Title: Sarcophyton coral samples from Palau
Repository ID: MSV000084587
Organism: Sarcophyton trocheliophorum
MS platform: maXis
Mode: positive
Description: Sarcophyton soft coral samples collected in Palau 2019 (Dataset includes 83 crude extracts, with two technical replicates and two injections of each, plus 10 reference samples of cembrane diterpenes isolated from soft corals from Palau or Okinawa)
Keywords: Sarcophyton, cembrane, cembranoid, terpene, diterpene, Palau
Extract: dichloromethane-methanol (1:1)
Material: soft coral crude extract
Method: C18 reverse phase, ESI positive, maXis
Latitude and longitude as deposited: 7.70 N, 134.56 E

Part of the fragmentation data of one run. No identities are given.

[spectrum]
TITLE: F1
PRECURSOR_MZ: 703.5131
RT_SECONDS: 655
M/Z        Height [%]
703.5139   100
591.3853   16
416.2551   6
592.3860   5
479.2579   4
701.5566   4
701.5179   3
417.2529   2
700.5654   2
593.3901   2
700.5179   1
480.2702   1
551.3276   1
352.2559   1
389.2923   1
701.4467   1
319.1835   1
565.4602   1

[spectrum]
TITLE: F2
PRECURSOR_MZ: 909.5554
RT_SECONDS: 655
M/Z        Height [%]
631.2520   100
909.5554   81
632.2561   45
537.2231   24
555.2347   23
587.2630   16
613.2433   16
581.2162   14
538.2257   11
633.2565   8
614.2457   7
556.2391   7
582.2208   5
588.2658   4
511.2429   3
572.2260   2
569.2448   2
599.2138   2

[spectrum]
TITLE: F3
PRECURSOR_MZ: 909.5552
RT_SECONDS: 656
M/Z        Height [%]
631.2524   100
909.5549   82
632.2557   42
537.2246   30
613.2402   22
555.2368   21
587.2584   15
581.2122   15
556.2382   11
538.2298   10
633.2560   9
614.2443   7
582.2194   6
511.2443   4
588.2665   4
571.2352   3
599.2556   2
630.2503   2

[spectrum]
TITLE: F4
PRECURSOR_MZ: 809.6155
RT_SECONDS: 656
M/Z        Height [%]
809.6152   100
806.6149   4
555.2201   3
583.2502   2
527.3601   2
807.5823   2
806.6965   1
584.2501   1
807.6460   1
555.3979   1
665.5167   1
670.5490   1
249.1035   1
149.0716   1
671.5548   1
747.5596   1
747.0774   1
474.3816   1

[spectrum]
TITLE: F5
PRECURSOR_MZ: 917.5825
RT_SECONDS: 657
M/Z        Height [%]
917.5842   100
639.2815   62
885.5594   47
579.2602   35
886.5628   30
640.2864   27
607.2541   23
580.2619   18
608.2578   11
565.2437   10
641.2893   9
503.2394   9
552.2688   8
606.2504   8
799.5521   8
521.2526   8
887.5704   8
858.5721   7

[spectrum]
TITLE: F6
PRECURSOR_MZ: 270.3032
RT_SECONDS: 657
M/Z        Height [%]
270.3028   100
186.2034   47
226.2359   14
187.2069   8
83.0566    3
171.0962   3
134.0530   3
121.0749   3
156.0714   2
268.2521   2
128.0372   2
105.0431   2

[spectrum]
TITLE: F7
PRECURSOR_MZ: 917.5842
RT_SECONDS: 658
M/Z        Height [%]
917.5844   100
639.2816   68
885.5584   46
579.2599   38
640.2845   33
886.5624   31
607.2556   28
580.2644   20
552.2708   13
565.2435   13
887.5663   10
799.5565   9
608.2589   9
503.2430   8
606.2495   8
521.2518   8
641.2886   7
800.5620   6

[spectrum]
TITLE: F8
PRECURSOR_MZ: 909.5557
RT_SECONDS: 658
M/Z        Height [%]
631.2517   100
909.5559   90
632.2561   47
555.2325   31
537.2247   29
613.2421   19
587.2614   18
581.2139   13
556.2407   11
633.2599   10
538.2259   8
629.2233   8
588.2622   7
582.2227   6
614.2483   6
511.2481   5
630.2338   3
570.2617   3

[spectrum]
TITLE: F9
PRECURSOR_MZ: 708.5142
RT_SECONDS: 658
M/Z        Height [%]
551.3262   100
607.3914   92
495.2623   74
663.4548   73
664.4566   41
608.3933   36
552.3308   35
496.2650   26
439.1981   15
665.4587   10
609.3982   8
553.3350   8
705.5153   4
440.2049   4
497.2668   4
639.5019   3
705.5740   3
708.5138   3

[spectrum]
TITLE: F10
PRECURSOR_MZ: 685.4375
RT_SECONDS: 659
M/Z        Height [%]
685.4376   100

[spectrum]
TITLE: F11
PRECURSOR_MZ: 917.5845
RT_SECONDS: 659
M/Z        Height [%]
917.5845   100
639.2814   79
579.2606   43
885.5581   39
640.2864   30
607.2549   29
886.5597   23
580.2646   22
565.2458   16
552.2727   14
608.2581   10
503.2400   10
521.2520   8
799.5560   7
641.2856   7
606.2496   7
887.5661   6
800.5627   6

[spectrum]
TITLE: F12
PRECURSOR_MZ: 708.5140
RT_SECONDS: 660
M/Z        Height [%]
551.3271   100
607.3909   97
663.4547   87
495.2633   82
608.3946   44
664.4585   43
552.3308   39
496.2670   25
439.1992   14
665.4606   11
553.3329   9
609.3994   8
497.2696   5
440.2035   4
708.5142   3

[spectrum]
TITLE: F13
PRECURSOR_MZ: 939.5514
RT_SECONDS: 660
M/Z        Height [%]
601.2300   100
602.2318   49
629.2224   34
603.2305   26
630.2262   16
660.2451   15
661.2457   15
939.5583   13
574.2463   12
604.2372   12
879.5317   10
662.2399   10
555.1838   9
631.2286   9
628.2136   8
543.2297   7
556.1902   6
881.5439   5

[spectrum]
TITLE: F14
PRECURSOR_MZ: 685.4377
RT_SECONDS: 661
M/Z        Height [%]
685.4376   100

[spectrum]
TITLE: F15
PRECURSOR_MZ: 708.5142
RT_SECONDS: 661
M/Z        Height [%]
551.3271   100
607.3908   98
495.2633   84
663.4547   78
608.3942   43
664.4579   38
552.3297   37
496.2667   26
439.1993   14
665.4613   9
609.3969   7
553.3320   7
497.2688   4
440.2021   4
708.5072   2
383.1343   2

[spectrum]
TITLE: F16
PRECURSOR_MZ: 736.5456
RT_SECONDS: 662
M/Z        Height [%]
74.0658    100
669.5421   30
670.5457   19
495.2664   9
607.3971   9
663.4520   8
608.3958   7
551.3281   4
733.5792   4
671.5433   4
664.4588   4
343.2047   3
73.0459    3
331.1696   3
353.6818   3
666.4635   3
369.3516   3
496.2705   3

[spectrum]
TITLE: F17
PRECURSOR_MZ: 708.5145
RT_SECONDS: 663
M/Z        Height [%]
551.3272   100
607.3909   92
495.2632   89
663.4548   73
608.3951   41
552.3308   39
664.4573   34
496.2661   29
439.1988   16
609.3983   9
665.4627   8
553.3340   7
440.2035   6
497.2694   5
708.5138   2

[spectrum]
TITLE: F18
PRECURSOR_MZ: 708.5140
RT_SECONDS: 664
M/Z        Height [%]
551.3276   100
607.3907   96
495.2632   93
663.4550   86
608.3942   45
552.3304   43
664.4584   33
496.2656   28
439.1972   15
609.3990   12
440.2000   6
665.4586   6
553.3372   5
708.5109   4
639.4981   4
497.2679   3
706.0079   3
640.4973   3

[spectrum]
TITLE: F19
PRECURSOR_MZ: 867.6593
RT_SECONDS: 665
M/Z        Height [%]
867.6595   100
591.2625   14
592.2643   5
767.5434   1
865.6409   1
593.2650   1
811.4705   1
865.4622   1
848.6724   1
355.0612   1
531.2590   1
865.7014   1
585.4222   1

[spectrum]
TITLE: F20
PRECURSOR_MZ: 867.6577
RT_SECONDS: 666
M/Z        Height [%]
867.6581   100
591.2587   4
592.2637   2
865.6506   1
864.6530   1
585.3848   1
797.5543   1
796.6225   1
730.5786   1
768.5568   1

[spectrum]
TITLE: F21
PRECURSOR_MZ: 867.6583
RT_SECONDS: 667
M/Z        Height [%]
867.6573   100
865.6335   1
593.5170   1
591.2683   1
811.4575   1
592.2589   1
585.3945   1
865.7274   1
801.6130   1
226.9370   1
349.1490   1
357.1985   1
383.2115   1
586.4102   1
864.6608   1
216.9064   1
611.4070   1

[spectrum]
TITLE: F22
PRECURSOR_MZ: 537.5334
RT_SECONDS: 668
M/Z        Height [%]
282.2672   100
283.2715   18
299.2945   17
281.2828   15
300.2992   3
537.5366   2

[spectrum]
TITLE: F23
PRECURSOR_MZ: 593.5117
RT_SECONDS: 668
M/Z        Height [%]
593.5100   100
337.2613   43
310.3001   17
338.2622   6
327.3286   5
591.4956   4
311.3010   4
309.3138   4
356.3802   3
123.0223   2
282.2684   2
355.1783   2
312.3084   1
149.0772   1
182.0608   1
338.3298   1
279.1061   1
344.3407   1

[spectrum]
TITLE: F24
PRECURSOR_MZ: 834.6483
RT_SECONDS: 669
M/Z        Height [%]
834.6480   100
831.6158   1

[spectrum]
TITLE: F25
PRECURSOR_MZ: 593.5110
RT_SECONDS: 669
M/Z        Height [%]
593.5101   100
337.2619   58
310.3019   15
338.2653   8
591.4893   5
356.3762   4
309.3145   4
327.3287   3
311.3004   3
591.3821   3
339.2244   2
591.4233   2
235.1175   1
590.4866   1
99.0159    1
273.1422   1

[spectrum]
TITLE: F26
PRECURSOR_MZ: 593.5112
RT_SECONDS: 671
M/Z        Height [%]
593.5120   100
337.2617   52
210.0939   14
310.3015   13
338.2632   12
224.1098   9
591.5043   6
327.3246   5
309.3174   5
356.3777   4
591.3768   4
179.0878   3
309.1534   3
311.3073   3
340.2893   3
182.0590   3
335.1712   3
337.1984   3

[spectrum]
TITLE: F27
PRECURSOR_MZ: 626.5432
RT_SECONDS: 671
M/Z        Height [%]
626.5464   100
623.0337   15
99.0171    10
624.5238   8
84.9993    4
311.2067   4
300.2192   3
624.0344   3
271.2528   3
297.1910   2
355.0602   2
541.0051   2
144.0820   2
623.3292   2
257.2361   2
623.4650   2
298.1970   2
624.3112   2

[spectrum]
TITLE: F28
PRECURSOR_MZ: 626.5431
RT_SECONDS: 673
M/Z        Height [%]
626.5475   100
623.0321   13
624.0317   7
624.5261   5
99.0169    5
541.0034   4
311.2121   4
85.0001    4
563.4604   3
297.1961   2
559.5179   2
623.3741   2
223.0497   1
261.0991   1
565.4549   1
134.0676   1
307.1787   1
623.5135   1

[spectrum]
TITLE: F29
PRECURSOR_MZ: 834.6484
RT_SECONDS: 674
M/Z        Height [%]
834.6488   100
831.6184   2
563.4597   1
832.6618   1
832.7223   1
705.4876   1
237.0945   1
565.4593   1
210.1705   1

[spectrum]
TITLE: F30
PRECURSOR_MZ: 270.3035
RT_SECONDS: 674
M/Z        Height [%]
270.3030   100
186.2036   31
226.2368   14
187.2051   4
268.2513   3
159.1001   2
83.0542    2
158.1682   2
254.2312   2
148.0637   1
102.0978   1
